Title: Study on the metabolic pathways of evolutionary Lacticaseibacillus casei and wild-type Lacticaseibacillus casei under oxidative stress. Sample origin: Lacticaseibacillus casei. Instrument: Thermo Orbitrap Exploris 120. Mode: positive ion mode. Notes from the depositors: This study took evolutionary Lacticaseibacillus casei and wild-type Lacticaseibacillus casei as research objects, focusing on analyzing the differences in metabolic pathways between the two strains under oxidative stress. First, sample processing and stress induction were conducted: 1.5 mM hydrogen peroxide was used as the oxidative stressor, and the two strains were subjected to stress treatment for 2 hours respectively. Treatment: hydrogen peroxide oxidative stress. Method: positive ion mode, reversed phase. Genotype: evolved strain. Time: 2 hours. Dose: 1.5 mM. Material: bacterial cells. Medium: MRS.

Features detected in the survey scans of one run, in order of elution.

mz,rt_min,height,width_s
114.0913,3.62,3.9e6,2
344.1401,3.62,2.2e6,2
142.0862,3.62,2.1e6,2
562.2875,3.63,2.1e6,3
435.2506,3.63,7.2e6,3
483.2865,3.63,4.1e6,5
443.7644,3.63,2.3e6,3
302.1603,3.63,1.9e6,2
357.2142,3.64,6.2e6,2
568.7650,3.64,3.6e6,3
174.1123,3.64,3.3e6,2
366.2020,3.64,3.0e6,4
518.3532,3.64,8.6e6,2
76.9339,3.64,4.8e6,1
603.3134,3.64,3.6e6,3
495.2777,3.64,3.5e6,3
617.3318,3.64,2.7e6,2
75.0421,3.64,2.1e6,1
629.3140,3.65,4.0e6,2
885.4627,3.65,3.7e6,3
318.1812,3.65,2.7e6,2
620.2923,3.65,2.4e6,2
524.3440,3.65,2.3e6,3
350.2073,3.65,2.2e6,6
621.3345,3.65,9.5e6,2
76.9343,3.65,9.3e6,2
465.7771,3.65,5.9e6,3
365.1524,3.65,2.4e6,2
323.1420,3.65,2.3e6,2
232.1177,3.65,2.3e6,2
501.2682,3.65,2.1e6,2
457.2641,3.65,1.4e7,3
355.2198,3.65,1.2e7,2
557.3164,3.65,1.1e7,3
336.1916,3.65,9.5e6,4
659.3400,3.65,5.1e6,2
349.1843,3.65,4.5e6,2
357.6975,3.65,4.0e6,2
77.0458,3.65,2.9e6,2
330.1735,3.65,2.8e6,2
413.2755,3.65,2.6e6,3
415.7102,3.65,2.0e6,2
364.6490,3.66,2.6e6,2
930.5473,3.66,2.5e6,2
579.2988,3.66,2.3e6,2
602.3739,3.66,2.2e6,3
366.1531,3.66,2.2e6,2
209.1282,3.66,2.0e6,4
752.9218,3.66,1.2e7,3
394.1970,3.66,6.6e6,2
72.6017,3.66,3.5e6,1
974.5732,3.66,2.9e6,2
466.2791,3.66,2.3e6,2
553.2813,3.66,2.1e6,2
496.3035,3.67,6.5e6,3
337.7000,3.67,4.6e6,2
335.2223,3.67,3.3e6,1
618.2595,3.67,3.3e6,3
902.4620,3.67,3.2e6,2
81.8257,3.67,2.9e6,1
601.3139,3.67,2.8e6,2
313.1544,3.67,2.8e6,2
346.1559,3.67,2.7e6,2
452.2360,3.67,2.5e6,2
345.1550,3.67,2.3e6,2
329.1868,3.67,5.9e6,2
70.5985,3.67,5.1e6,2
877.4642,3.67,3.9e6,3
75.6050,3.67,2.0e6,2
487.7903,3.68,1.0e7,3
453.3434,3.68,3.4e6,2
227.1751,3.68,2.9e6,3
79.9342,3.68,2.7e6,1
741.3877,3.68,1.5e7,2
562.3790,3.68,1.0e7,2
81.8262,3.68,8.1e6,1
371.1973,3.68,7.5e6,2
382.7352,3.68,5.6e6,2
539.3029,3.68,4.5e6,2
451.7342,3.68,4.4e6,2
433.2441,3.68,3.3e6,3
81.9376,3.68,2.7e6,2
673.3411,3.68,2.7e6,2
387.1654,3.68,2.5e6,3
521.3358,3.68,2.1e6,3
420.2457,3.68,2.0e6,3
391.2486,3.69,5.9e6,2
460.7340,3.69,4.5e6,2
535.3038,3.69,3.6e6,4
623.3247,3.69,3.4e6,2
646.4009,3.69,2.7e6,2
388.1666,3.69,2.0e6,2
704.4199,3.69,1.9e6,2
174.1123,3.69,8.6e6,2
439.2912,3.69,5.5e6,4
689.4345,3.69,3.8e6,2
441.3071,3.69,3.3e6,5
342.2021,3.69,3.0e6,3
520.7944,3.69,2.2e6,3
376.2228,3.70,1.2e7,4
543.8161,3.70,2.3e6,4
715.3868,3.70,2.1e6,2
367.1678,3.70,2.0e6,2
505.3019,3.70,1.4e7,2
77.3822,3.70,9.9e6,2
359.7132,3.70,9.3e6,2
351.1998,3.70,7.9e6,2
362.7377,3.70,7.4e6,2
376.1867,3.70,7.0e6,3
442.2587,3.70,3.8e6,3
77.4937,3.70,3.1e6,2
75.4904,3.70,2.8e6,1
368.1688,3.70,2.1e6,1
751.3658,3.71,1.4e7,3
401.7237,3.71,1.2e7,2
808.4908,3.71,1.0e7,2
404.7485,3.71,8.2e6,2
785.4138,3.71,7.4e6,2
631.8187,3.71,3.0e6,2
385.2666,3.71,2.6e6,2
427.2770,3.71,2.5e6,1
366.6645,3.71,2.4e6,1
373.7293,3.71,2.2e6,1
413.2618,3.71,1.4e7,2
393.2105,3.71,6.6e6,2
583.3292,3.71,5.2e6,2
378.2376,3.71,4.9e6,4
316.1290,3.71,4.5e6,2
86.7180,3.71,4.2e6,2
358.2698,3.71,3.5e6,2
489.7841,3.71,3.2e6,4
542.8076,3.71,3.2e6,3
409.1784,3.71,2.3e6,2
551.2634,3.71,2.1e6,2
606.4056,3.72,8.7e6,2
383.2462,3.72,3.8e6,3
374.1708,3.72,2.9e6,2
408.6753,3.72,2.3e6,2
323.1879,3.72,2.1e6,2
318.1813,3.72,1.9e6,2
639.2402,3.72,1.9e6,2
645.3690,3.72,1.4e7,3
687.3325,3.72,1.4e7,2
82.2738,3.72,4.0e6,1
472.7846,3.72,2.9e6,3
460.3112,3.72,2.8e6,2
690.4275,3.72,2.4e6,1
407.7813,3.72,2.1e6,2
393.2642,3.72,1.3e7,2
373.2129,3.72,6.4e6,2
464.2721,3.72,6.4e6,3
579.3302,3.72,4.1e6,5
314.1784,3.72,3.4e6,3
572.2749,3.72,2.5e6,2
534.2940,3.72,2.4e6,3
667.3506,3.72,2.3e6,2
84.2679,3.72,2.3e6,2
568.2987,3.72,1.9e6,2
745.4193,3.73,9.3e6,2
564.8206,3.73,5.0e6,3
423.7369,3.73,1.3e7,2
381.7262,3.73,1.2e7,2
384.7509,3.73,1.2e7,2
426.7616,3.73,1.0e7,2
627.3509,3.73,1.0e7,3
415.2233,3.73,8.1e6,2
852.5169,3.73,6.4e6,2
829.4401,3.73,5.6e6,2
204.1228,3.73,3.5e6,2
556.3074,3.73,3.1e6,3
407.2799,3.73,3.1e6,2
432.1924,3.73,2.7e6,1
814.4551,3.73,2.5e6,2
91.6098,3.73,2.4e6,2
431.1913,3.73,2.2e6,2
573.2767,3.73,2.1e6,2
449.2905,3.73,2.0e6,2
486.2849,3.74,9.9e6,3
407.7310,3.74,9.1e6,2
650.4321,3.74,6.2e6,2
586.8338,3.74,6.2e6,3
494.7980,3.74,4.7e6,3
430.6883,3.74,2.1e6,3
129.0909,3.74,2.1e6,2
571.7726,3.74,1.9e6,2
100.0756,3.74,1.5e7,2
345.2011,3.74,1.1e7,2
245.1857,3.74,5.0e6,3
353.7142,3.74,3.2e6,2
692.3494,3.74,3.0e6,2
595.2893,3.74,2.6e6,3
734.4539,3.74,1.9e6,2
689.3953,3.75,8.7e6,3
578.3209,3.75,4.5e6,2
318.6730,3.75,3.2e6,2
623.8572,3.75,3.1e6,4
429.2927,3.75,2.0e6,2
767.4633,3.75,1.3e7,2
406.7640,3.75,1.0e7,2
403.7393,3.75,9.1e6,2
